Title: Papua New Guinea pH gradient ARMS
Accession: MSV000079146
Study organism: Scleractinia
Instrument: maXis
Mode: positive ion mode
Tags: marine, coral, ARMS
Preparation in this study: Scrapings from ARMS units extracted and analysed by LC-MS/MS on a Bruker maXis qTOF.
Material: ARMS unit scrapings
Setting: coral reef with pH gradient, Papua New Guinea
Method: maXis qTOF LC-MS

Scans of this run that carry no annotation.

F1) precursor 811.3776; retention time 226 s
811.3723(999)
797.8713(228)
749.7953(122)
719.7542(140)
714.7440(117)
673.3757(128)
631.9340(111)
631.7689(140)
618.8547(159)
604.7959(182)
597.1119(114)
586.8997(120)
553.2843(108)
530.8912(120)
456.2623(202)
368.1659(162)
228.1236(179)
225.0828(131)
161.0941(108)
139.0896(131)
134.9985(108)
120.0876(120)

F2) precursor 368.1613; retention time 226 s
368.1603(999)
359.1520(149)
358.0937(154)
354.1566(208)
328.3792(156)
327.1325(140)
318.1352(133)
303.2174(124)
303.1931(133)
290.1285(142)
289.1086(285)
283.0488(158)
277.1285(156)
270.1085(147)
252.0962(160)
248.1132(129)
239.1069(158)
234.0959(163)
204.0759(145)
188.9248(133)
186.9792(154)
120.0799(167)

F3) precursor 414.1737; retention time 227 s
414.1759(999)
407.1660(141)
405.1805(192)
376.2946(149)
370.1491(141)
364.1547(164)
359.1567(144)
358.6513(149)
320.9813(138)
302.0887(152)
286.8550(155)
285.1184(178)
281.1268(192)
270.1314(166)
239.2333(152)
217.1023(166)
195.1518(198)
157.0829(164)
155.0269(158)
136.0745(166)
129.1077(161)
120.0789(169)

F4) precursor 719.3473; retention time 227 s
719.3499(999)
599.0494(131)
585.2282(128)
572.3394(144)
559.6459(124)
551.1521(131)
518.9364(137)
503.2571(195)
491.8308(147)
477.9088(144)
461.2541(131)
418.9684(265)
386.0235(150)
383.9305(172)
340.8987(195)
324.8651(153)
315.0686(160)
246.1344(147)
190.8993(185)
120.0790(175)
115.0919(150)
110.0665(195)

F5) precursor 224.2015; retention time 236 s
224.2010(999)
222.1828(140)
216.1971(76)
215.1973(106)
210.1873(117)
209.2080(83)
208.2049(78)
201.1890(76)
184.1678(75)
182.1558(61)
163.9356(65)
153.1419(69)
135.1241(69)
128.0402(73)
123.0124(59)
118.1176(67)
117.9922(71)
113.9651(62)
112.0968(67)
101.9504(85)
97.9739(73)
97.0836(59)

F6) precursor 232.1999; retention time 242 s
232.1965(67)
230.1540(57)
225.1932(59)
223.1949(288)
222.1860(126)
211.1936(61)
210.1923(125)
209.1962(999)
208.2048(107)
200.1908(55)
197.1724(56)
195.1802(118)
180.1681(54)
178.9041(54)
161.0132(57)
160.9880(56)
154.9599(58)
153.1542(63)
140.9240(55)
138.1327(76)
96.0797(56)
89.9843(66)

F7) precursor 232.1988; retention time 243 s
232.1995(155)
223.1932(483)
217.1961(75)
216.1298(86)
214.1900(82)
211.1804(74)
210.1869(104)
209.1936(999)
208.2019(163)
204.1043(77)
203.9508(75)
195.1781(209)
194.1908(109)
192.9391(74)
172.1128(71)
160.1408(122)
158.9342(71)
148.8623(85)
147.0419(79)
125.1183(84)
120.0462(76)
97.9897(82)

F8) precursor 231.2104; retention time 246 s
231.2072(999)
223.1941(437)
222.9562(148)
222.2065(182)
215.0925(187)
212.9496(151)
210.1909(200)
209.1975(419)
195.1713(154)
189.9271(151)
176.9399(154)
165.1253(154)
164.9438(135)
156.8885(169)
146.9985(130)
145.9604(154)
145.0218(205)
129.9866(148)
126.0997(169)
101.9555(154)
99.9877(159)
98.0883(125)

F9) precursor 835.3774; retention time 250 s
835.3801(999)
832.6180(84)
818.3546(149)
806.3444(76)
690.3145(71)
664.2717(90)
663.2810(76)
526.2421(95)
519.8120(77)
517.2035(130)
491.2355(77)
489.2141(119)
455.1837(72)
379.1715(146)
375.1915(67)
371.1695(78)
354.1413(115)
343.2140(82)
308.1306(82)
284.1382(76)
173.1076(139)
171.0936(74)

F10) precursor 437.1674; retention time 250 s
437.1663(999)
429.1608(182)
424.7238(201)
406.1388(188)
377.2103(185)
365.4259(165)
361.1358(156)
350.1401(224)
347.2112(165)
346.8961(188)
337.1136(386)
324.2128(175)
289.1078(156)
278.1020(195)
183.0892(178)
172.1025(169)
171.0962(162)
167.0644(204)
161.1271(169)
156.0816(169)
129.0716(172)
107.0474(224)

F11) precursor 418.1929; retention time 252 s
355.1718(299)
349.1830(181)
348.9153(181)
347.6562(186)
342.1528(198)
326.1579(178)
322.6665(198)
292.1136(240)
288.1340(195)
284.1431(195)
265.1222(265)
255.1157(189)
228.1207(203)
173.1095(296)
156.0800(511)
144.0810(178)
136.0756(866)
129.0670(181)
125.0727(265)
121.0872(285)
120.0815(999)
107.0495(200)

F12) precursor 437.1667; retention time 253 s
437.1671(999)
431.6789(78)
428.6656(234)
424.1714(79)
415.1598(72)
414.1547(79)
400.1433(81)
382.1269(73)
373.6545(77)
361.1391(92)
360.1285(124)
356.9871(73)
350.1298(76)
346.1187(97)
263.1057(76)
219.9204(76)
211.0847(141)
171.1194(76)
157.0828(87)
156.0811(228)
143.1178(85)
122.0562(84)

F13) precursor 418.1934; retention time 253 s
413.1914(122)
379.1769(171)
355.1207(126)
349.1827(114)
327.1536(156)
326.1451(142)
313.1531(122)
293.1226(114)
275.0929(163)
265.1174(176)
224.0151(116)
214.9201(114)
196.1071(122)
182.0644(133)
156.0798(255)
153.0680(118)
147.0370(124)
137.0765(146)
136.0762(467)
120.0807(999)
104.0601(122)
103.0535(133)

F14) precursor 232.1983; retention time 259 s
232.2003(171)
224.2045(181)
223.1931(752)
222.2278(123)
222.1930(127)
211.1860(103)
211.0688(105)
210.1888(208)
209.1962(999)
206.1507(108)
196.1957(107)
195.8696(103)
195.1821(107)
190.9487(112)
184.0733(103)
175.1469(123)
159.1299(107)
158.9285(110)
154.1039(110)
153.1296(103)
111.1129(105)
95.0840(108)

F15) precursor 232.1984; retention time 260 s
223.1950(122)
221.9262(102)
217.1991(110)
215.0866(102)
210.1900(138)
209.1955(999)
209.1276(162)
203.0707(100)
200.1995(118)
195.1810(148)
194.9322(130)
194.1906(126)
194.1550(102)
181.9948(108)
172.9337(136)
163.0247(100)
160.0527(116)
149.9473(118)
149.0081(106)
145.1153(104)
132.1305(114)
110.9724(126)

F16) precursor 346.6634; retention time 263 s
326.0714(662)
302.1162(651)
301.9294(584)
285.9388(730)
285.1586(629)
284.0708(674)
268.1201(584)
261.0695(561)
255.0401(595)
215.0456(685)
195.0989(584)
173.0932(752)
169.0816(685)
167.0797(786)
155.0813(618)
146.9984(719)
136.0852(719)
130.9936(763)
125.0694(808)
124.0210(584)
120.0800(999)
98.0725(629)

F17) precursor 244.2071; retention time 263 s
244.2044(999)
229.9518(120)
229.1824(153)
228.1717(170)
214.1583(197)
194.0606(138)
173.1170(167)
172.1111(470)
169.0120(118)
160.1105(118)
159.0983(165)
156.0072(173)
152.9499(132)
144.0789(203)
140.9831(126)
139.0098(162)
135.1096(165)
132.9668(162)
131.0757(126)
117.0042(156)
110.9598(153)
100.9531(182)

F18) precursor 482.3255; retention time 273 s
482.3262(999)
440.3640(101)
435.8652(110)
400.1762(129)
377.9174(143)
374.2163(87)
359.7901(152)
358.9639(94)
319.3109(89)
315.9025(148)
307.9904(124)
291.1617(120)
260.1249(110)
254.1319(84)
244.9741(101)
232.2086(124)
217.0171(113)
196.0144(98)
167.9167(136)
164.0451(176)
161.0991(127)
101.0591(98)

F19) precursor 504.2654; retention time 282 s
504.2646(999)
487.2573(83)
486.2506(74)
485.7942(47)
468.2177(51)
461.3867(43)
442.2794(61)
438.2372(40)
434.2094(43)
411.1998(47)
397.2638(46)
386.6651(59)
358.1918(38)
357.2131(46)
328.6606(61)
179.0748(38)
178.0004(38)
177.1279(45)
163.1112(45)
157.0830(47)
141.0659(62)
120.0855(44)

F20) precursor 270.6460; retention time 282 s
254.2053(543)
253.1411(589)
253.1331(410)
252.7508(333)
244.1299(999)
240.9417(364)
231.1403(686)
213.1328(676)
206.1166(610)
181.0903(435)
179.0827(364)
164.0657(348)
161.1422(333)
159.1184(348)
133.1017(420)
124.0078(502)
113.9854(502)

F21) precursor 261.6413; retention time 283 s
253.1180(513)
231.1184(532)
224.9069(476)
217.1024(522)
216.1153(504)
205.0922(752)
203.1275(568)
203.0622(999)
197.0958(614)
194.9379(467)
194.1024(614)
189.1217(476)
182.9034(504)
181.0778(596)
157.0007(559)
153.0657(449)
149.0276(568)
132.0025(587)
127.0290(532)
119.0692(495)
113.9865(532)
105.0737(476)

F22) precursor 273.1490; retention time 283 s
271.1924(999)
255.9470(811)
253.1813(744)
253.1332(942)
248.8584(659)
248.2309(669)
244.1335(858)
240.1361(754)
236.7557(698)
235.1285(716)
211.9768(679)
197.1140(726)
192.1001(688)
174.0977(679)
160.0628(698)
158.0923(631)
149.0689(650)
147.1217(895)
145.1081(839)
134.9825(659)
123.1162(744)
113.0958(679)

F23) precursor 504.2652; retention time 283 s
504.2631(999)
502.4467(129)
493.1516(113)
489.3978(111)
486.2419(93)
434.8733(85)
426.0496(90)
423.2362(98)
403.1402(93)
391.3795(103)
390.3329(85)
372.0256(157)
367.1475(98)
346.1773(90)
324.0265(136)
302.9473(108)
267.1534(134)
257.1040(85)
251.1429(106)
241.1364(134)
231.1275(108)
191.0121(152)

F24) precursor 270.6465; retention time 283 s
262.1449(355)
253.1344(421)
244.1296(999)
243.8201(368)
243.7955(440)
235.1233(355)
230.8825(408)
229.0837(453)
227.1839(329)
219.0957(394)
217.1083(355)
213.1269(381)
210.0929(348)
206.8974(394)
206.1109(808)
204.1243(427)
203.1051(434)
180.9251(401)
178.9070(375)
159.1174(375)
117.9945(447)
107.0907(348)

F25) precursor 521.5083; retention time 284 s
518.1977(662)
507.4870(651)
503.2571(617)
500.7422(595)
499.4964(730)
499.0113(786)
498.4905(999)
482.8464(539)
473.7326(617)
451.4783(797)
442.4921(539)
436.2063(584)
423.4735(617)
404.9923(573)
386.9743(696)
380.0292(707)
280.9667(707)
243.1803(629)
241.1487(629)
202.0586(539)
156.0793(561)
133.0609(730)

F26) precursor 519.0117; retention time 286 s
510.7673(274)
508.0094(293)
507.5117(232)
502.2602(288)
498.4874(283)
480.4659(386)
474.1396(228)
472.9184(246)
442.9867(228)
415.8455(256)
397.2397(232)
395.1877(279)
389.1578(223)
381.9325(260)
378.6647(302)
320.2293(256)
272.1303(270)
267.0849(283)
203.0621(232)
202.9713(223)
202.0627(999)
149.1319(237)

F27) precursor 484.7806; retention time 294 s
484.7829(376)
477.7639(204)
477.2680(210)
476.7707(351)
476.2705(401)
475.8619(194)
470.7730(299)
467.7610(176)
467.2790(188)
461.7844(222)
446.3076(311)
444.2570(182)
441.4887(194)
367.2160(191)
362.2409(204)
352.2168(222)
262.9220(182)
249.1233(185)
183.0911(432)
158.0973(213)
156.0804(999)
114.0534(185)

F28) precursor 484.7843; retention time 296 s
484.7838(821)
477.2645(172)
476.7750(333)
476.2722(387)
475.7690(76)
471.2872(87)
470.7814(151)
470.2674(97)
467.2773(91)
463.7742(65)
462.7765(118)
462.2726(188)
415.0830(72)
413.7469(112)
408.7496(67)
371.2235(90)
308.1512(70)
303.1584(65)
183.0940(95)
157.0868(101)
156.0807(999)
142.0485(72)

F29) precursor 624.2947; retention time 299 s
622.0274(103)
550.2667(161)
549.2620(328)
500.2841(100)
479.2469(155)
478.2451(504)
477.2423(999)
392.2310(189)
374.2130(374)
351.1698(121)
350.1634(174)
307.1184(100)
281.0871(139)
226.0862(100)
203.0623(101)
187.0692(103)
177.0407(113)
171.1171(97)
143.0847(112)
130.0502(95)
129.0648(98)
123.0794(95)

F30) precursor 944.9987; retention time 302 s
938.5643(724)
877.6818(844)
809.7316(689)
798.7767(551)
793.9804(620)
792.3830(551)
773.4004(586)
747.5030(620)
743.8618(586)
722.7847(620)
681.8459(913)
630.3591(706)
619.8503(999)
561.8748(603)
516.3190(534)
403.2398(586)
401.2440(879)
396.1536(620)
365.2429(637)
359.1262(517)
288.2048(517)
179.1119(603)

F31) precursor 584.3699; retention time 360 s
584.3702(944)
528.3135(134)
475.1851(157)
470.8568(137)
443.2511(151)
428.1720(181)
370.8865(172)
343.1404(149)
301.8399(166)
298.0520(140)
293.1658(157)
242.0304(172)
241.2045(137)
228.1840(131)
220.9402(143)
184.0754(513)
181.0189(160)
145.1010(140)
132.9830(157)
119.0888(151)
105.1128(201)
104.1073(999)

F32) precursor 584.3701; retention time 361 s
582.4109(115)
579.0585(136)
529.3204(131)
517.2698(166)
487.3315(112)
462.8544(112)
455.2051(188)
443.2889(126)
426.8430(194)
412.2419(147)
370.9632(109)
251.1241(123)
200.0363(134)
198.0849(139)
184.0762(227)
183.1162(158)
181.0243(123)
174.9364(139)
173.1354(128)
123.0390(153)
104.1080(999)
103.9851(126)

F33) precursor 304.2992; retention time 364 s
304.3011(999)
302.1818(371)
296.0586(320)
285.0048(742)
273.0172(297)
250.9502(314)
246.9882(457)
240.0988(268)
238.8976(331)
234.0561(303)
228.9765(777)
213.2418(291)
212.2390(303)
210.9709(291)
209.9397(337)
154.9400(297)
136.9325(759)
133.0998(268)
125.0002(280)
112.9920(348)
109.0997(303)
97.0659(314)

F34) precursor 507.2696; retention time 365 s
427.2825(101)
329.1188(120)
314.2823(333)
313.2723(736)
296.9189(114)
233.2379(111)
213.0043(94)
196.0117(90)
195.0035(999)
185.0780(102)
184.0726(801)
176.9875(118)
173.0750(99)
166.0882(88)
161.0234(88)
156.9158(108)
130.9094(127)
111.1108(99)
109.0991(121)
104.1089(161)
101.0611(99)
98.9832(97)

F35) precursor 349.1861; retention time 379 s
349.1808(999)
338.9686(102)
306.9473(156)
296.0486(105)
289.8425(56)
277.2893(92)
251.1523(135)
250.9410(97)
229.1167(72)
210.9649(82)
197.1195(133)
192.9589(97)
177.0273(46)
167.0823(128)
164.9974(107)
158.9292(102)

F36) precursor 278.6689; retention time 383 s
270.1637(494)
254.9939(544)
244.0498(218)
240.1251(212)
240.0326(361)
236.9842(384)
228.9814(287)
226.0164(585)
222.0179(320)
220.9280(190)
212.9436(268)
210.9661(706)
207.9992(342)
198.9660(315)
192.9616(320)
184.0746(853)
150.0398(218)
136.9304(505)
130.9997(334)
118.9192(212)
112.9901(999)
104.1059(563)

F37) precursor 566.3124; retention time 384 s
501.3041(128)
490.7762(168)
468.7473(137)
462.2388(278)
461.2292(249)
445.2674(195)
443.7198(126)
423.2123(222)
347.1922(137)
331.1943(126)
305.1192(126)
304.1223(126)
294.9366(135)
248.0739(128)
220.1271(126)
219.9854(132)
218.9721(193)
198.9689(204)
184.0742(137)
180.9651(135)
162.9445(247)
104.1068(999)

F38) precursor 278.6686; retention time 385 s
255.0940(345)
241.0773(287)
230.9638(276)
228.9782(324)
210.9671(271)
198.9696(276)
192.9574(266)
184.0737(999)
180.9601(468)
176.9847(287)
169.0352(372)
167.1130(335)
160.9627(351)
158.1422(388)
158.0359(388)
154.9460(330)
132.0046(324)
126.1018(292)
118.9214(308)
112.9949(303)
107.9697(345)
104.1062(909)

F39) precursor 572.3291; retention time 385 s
569.3479(150)
565.9672(114)
548.3331(123)
515.3600(131)
513.2048(165)
513.1779(249)
511.1664(123)
504.3423(510)
479.1882(133)
450.4356(145)
446.2700(428)
445.2697(999)
423.2650(119)
321.2714(138)
304.9662(119)
291.0971(116)
282.8811(121)
279.1612(140)
271.0281(128)
203.1044(111)
184.0768(179)
104.1079(929)

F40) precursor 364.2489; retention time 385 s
364.2493(999)
362.2384(216)
347.2543(216)
346.2365(373)
322.2050(189)
318.2428(261)
308.1850(298)
296.1784(146)
275.1523(139)
250.9312(141)
250.1783(144)
222.1548(141)
220.1391(264)
208.1321(168)
206.9259(157)
179.0958(152)
173.1376(170)
167.0902(176)
166.0844(250)
152.0684(296)
102.0558(149)
98.9791(179)

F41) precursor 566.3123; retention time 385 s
566.3150(202)
564.3909(220)
503.3101(259)
491.3273(158)
464.3595(187)
463.2218(164)
462.2322(164)
435.2047(181)
286.0316(164)
273.1850(166)
240.0247(175)
236.1249(187)
173.0800(158)
165.0970(161)
162.9483(155)
158.9616(166)
147.0193(297)
119.9938(170)
116.0996(196)
105.1091(205)
104.1068(999)
98.9890(196)

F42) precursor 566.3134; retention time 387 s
564.4017(349)
538.3312(147)
533.3741(147)
504.3505(147)
484.7584(169)
461.2333(131)
445.2818(147)
442.2365(163)
408.1858(150)
400.8967(166)
325.1623(161)
320.2501(174)
316.9040(161)
282.0747(166)
194.9402(147)
184.0731(403)
181.0264(171)
147.0151(528)
124.9961(150)
116.1037(142)
107.9654(270)
104.1056(999)

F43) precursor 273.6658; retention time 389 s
271.1631(234)
254.9950(593)
241.0099(256)
228.9781(362)
226.0146(370)
210.9682(710)
209.1278(238)
208.0098(285)
192.9590(809)
184.0728(999)
180.9564(527)
167.0414(230)
162.9465(406)
158.0424(238)
141.0330(249)
139.0281(424)
136.9357(399)
126.9954(227)
121.0231(278)
112.9904(882)
105.1064(260)
104.1082(457)

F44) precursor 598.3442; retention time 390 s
595.8688(125)
568.7417(148)
548.3251(145)
531.3663(283)
530.3541(999)
524.8384(132)
493.2581(210)
472.2965(169)
471.5266(127)
471.2845(856)
449.2563(262)
419.1848(148)
396.2653(150)
335.1837(169)
330.9053(138)
324.8907(127)
295.1833(145)
240.9728(130)
216.9384(148)
200.9495(148)
184.0728(189)
104.1059(786)

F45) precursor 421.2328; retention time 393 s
421.2376(854)
377.2181(142)
362.3396(112)
322.1427(165)
321.1437(789)
309.0816(162)
298.2410(112)
295.1601(170)
247.0753(115)
222.0539(300)
221.0550(425)
220.9431(177)
204.0447(112)
184.0789(142)
182.9089(120)
149.0203(117)
148.9839(155)
147.9944(152)
146.9818(999)
142.0961(127)
141.0888(272)
120.9663(170)

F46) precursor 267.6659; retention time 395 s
258.0627(116)
254.9913(272)
244.0246(212)
236.9875(203)
226.0137(328)
216.9780(144)
210.9686(409)
208.0007(184)
199.9786(123)
198.9672(286)
192.9577(406)
184.0733(999)
163.9539(182)
162.9471(297)
139.0311(245)
136.9310(338)
135.9231(173)
131.0030(158)
118.9212(114)
112.9901(536)
105.1106(146)
104.1067(539)

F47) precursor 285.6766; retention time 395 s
277.1474(140)
268.1712(264)
254.9949(198)
249.1572(191)
246.9822(175)
244.0236(200)
229.1052(152)
228.9787(347)
226.0189(269)
222.0186(191)
210.9698(255)
208.0030(175)
192.9841(142)
192.9599(227)
185.0877(140)
184.0744(636)
169.0435(145)
167.0390(152)
148.0334(154)
129.9891(138)
112.9915(482)
104.1076(999)

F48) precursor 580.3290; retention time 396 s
580.3281(154)
552.3680(110)
535.6671(108)
522.2608(120)
516.3740(124)
478.3737(124)
475.2537(278)
474.9206(108)
437.2798(110)
437.2253(160)
304.9147(124)
290.0190(145)
287.1756(108)
236.9702(114)
236.0643(108)
218.9731(116)
216.9764(120)
198.9648(118)
191.1332(133)
180.9627(116)
123.1197(122)
104.1072(999)

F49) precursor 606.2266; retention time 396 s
606.2314(199)
558.2913(125)
549.2526(120)
548.1664(125)
547.1576(280)
545.2818(117)
523.2391(137)
519.3480(220)
513.1738(661)
512.1761(232)
511.1754(999)
505.2194(170)
500.2190(160)
497.3061(182)
494.7442(168)
459.2870(216)
349.2428(132)
290.1783(129)
259.1185(113)
204.0988(146)
129.1010(115)
104.1074(493)

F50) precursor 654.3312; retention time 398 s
652.2419(101)
635.1958(103)
583.3042(111)
571.2118(103)
521.3649(124)
520.3611(105)
519.4584(142)
519.3661(318)
518.3585(999)
517.3329(116)
468.0667(101)
461.2841(200)
460.2935(279)
459.2828(648)
451.2349(118)
437.2413(198)
327.6548(120)
284.0207(105)
226.9590(128)
210.0640(126)
105.1104(107)
104.1065(324)

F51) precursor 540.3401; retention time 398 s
540.3405(999)
499.2809(303)
482.9603(136)
460.3058(134)
443.2593(136)
443.1169(140)
442.5013(147)
386.4734(154)
349.1422(158)
320.0728(211)
293.2066(147)
288.0327(160)
270.0236(240)
261.0113(160)
246.0573(205)
243.0002(458)
241.1024(149)
241.0081(278)
224.9875(136)
184.0729(432)
105.1084(142)
104.1077(309)

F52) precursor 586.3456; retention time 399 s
584.2421(64)
540.3368(44)
534.3181(42)
533.2881(44)
519.3566(185)
518.3562(527)
516.3421(44)
483.2665(48)
479.2464(46)
461.2845(88)
460.2905(292)
459.2838(999)
437.2414(108)
415.2580(51)
399.2337(42)
319.2244(40)
228.0426(41)
215.9661(52)
184.0688(74)
167.0695(40)
105.1102(76)
104.1069(304)

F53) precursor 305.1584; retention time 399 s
305.1554(999)
296.0637(128)
293.0601(75)
286.6833(72)
285.6833(109)
280.0735(63)
260.0161(78)
253.1148(80)
245.1488(68)
231.8178(76)
227.1719(63)
221.1176(64)
193.1138(65)
184.0707(95)
179.1813(65)
175.1022(91)
157.0955(63)
156.0819(82)
131.0051(94)
121.1018(80)
119.0844(65)
92.0559(84)

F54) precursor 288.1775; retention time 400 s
285.6841(303)
277.1750(440)
269.1707(263)
268.1728(555)
252.0426(255)
233.0885(322)
210.9713(688)
193.9582(274)
193.0612(278)
192.9566(407)
185.0806(344)
184.0690(426)
180.9569(300)
168.0433(263)
162.9473(540)
154.9444(355)
140.8556(266)
130.0275(292)
116.9806(252)
112.9887(570)
105.1084(255)
104.1083(999)

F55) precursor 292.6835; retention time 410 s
284.1828(464)
276.3027(445)
275.1773(380)
258.0399(412)
240.0324(361)
236.9881(799)
224.0124(374)
222.0262(406)
218.1064(400)
210.9664(877)
198.9625(490)
192.1470(374)
184.0738(851)
180.9579(999)
167.0490(393)
139.0334(374)
136.0018(361)
134.9940(477)
131.0097(541)
112.9898(909)
111.9811(380)
104.1065(986)

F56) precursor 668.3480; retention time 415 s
635.9238(53)
620.2776(60)
601.3564(58)
596.3401(61)
583.1990(67)
534.3773(52)
533.3793(274)
532.3772(999)
519.2529(103)
476.3201(65)
474.3012(56)
473.7600(53)
473.2989(708)
452.2690(56)
395.2201(65)
377.6939(54)
337.6769(54)
271.2090(63)
247.0285(56)
206.9663(55)
105.1106(133)
104.1066(274)

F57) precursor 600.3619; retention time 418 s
541.2260(26)
534.3732(62)
533.3747(213)
532.3713(684)
523.3972(25)
510.3846(31)
510.2273(29)
492.2717(28)
489.2841(29)
475.2957(57)
474.3030(316)
473.3698(46)
473.2975(999)
472.5328(30)
452.2535(42)
451.2540(110)
404.9397(32)
290.9409(27)
240.9784(29)
117.0902(30)
105.1106(81)
104.1061(198)

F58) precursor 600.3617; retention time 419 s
534.3842(37)
533.3793(230)
532.3737(516)
532.2366(35)
495.3011(51)
475.3195(48)
474.3008(344)
473.3622(63)
473.2987(999)
467.2354(41)
451.2493(108)
429.2747(37)
365.2389(38)
297.2446(36)
284.0404(35)
233.0676(44)
202.9570(41)
195.0654(35)
184.0731(41)
126.0884(37)
105.1123(43)
104.1062(405)

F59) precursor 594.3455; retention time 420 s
554.2028(162)
523.3527(165)
519.2994(202)
498.2783(190)
490.2549(178)
489.2668(211)
473.3257(205)
463.2782(193)
463.2311(162)
397.1964(175)
394.2431(208)
385.1756(211)
379.2849(187)
295.0497(172)
274.8886(178)
236.9854(169)
216.9792(190)
200.9493(181)
184.0761(300)
162.9471(190)
105.1074(202)
104.1063(999)

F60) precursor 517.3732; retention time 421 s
517.3668(999)
510.3917(91)
459.2821(278)
458.3141(173)
457.3857(101)
457.3219(91)
455.2218(93)
446.0417(88)
442.3045(86)
430.2764(158)
413.2259(93)
349.2575(91)
341.2002(91)
330.2356(86)
326.9635(91)
262.9479(89)
256.9062(89)
244.9713(101)
224.1137(129)
200.9803(97)
105.1145(89)
104.1080(95)

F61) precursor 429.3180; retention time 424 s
429.3163(999)
427.3769(73)
427.3275(62)
427.2905(48)
424.2025(38)
423.1702(38)
393.9897(69)
346.2361(63)
344.9190(38)
339.2175(51)
330.1375(35)
312.2943(77)
283.9801(45)
280.0165(37)
236.1647(47)
226.9407(52)
204.1752(62)
196.9517(50)
186.0821(61)
173.1324(64)
158.9659(140)
136.9316(53)

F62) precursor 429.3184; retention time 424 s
429.3171(999)
427.2000(79)
393.3145(77)
343.1914(61)
308.0533(39)
292.9575(114)
281.1833(45)
276.1898(75)
274.2617(113)
270.8840(107)
242.9225(59)
232.9431(79)
229.1948(88)
226.9527(66)
214.9113(64)
203.0194(77)
200.9744(63)
166.0907(95)
164.9436(77)
150.9284(93)

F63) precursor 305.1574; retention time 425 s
305.1576(999)
264.0621(130)
226.0225(160)
217.9915(77)
184.0734(133)
167.0076(99)
125.9968(163)
125.0069(155)
121.9661(133)
121.0666(141)
120.0832(125)
104.1088(75)
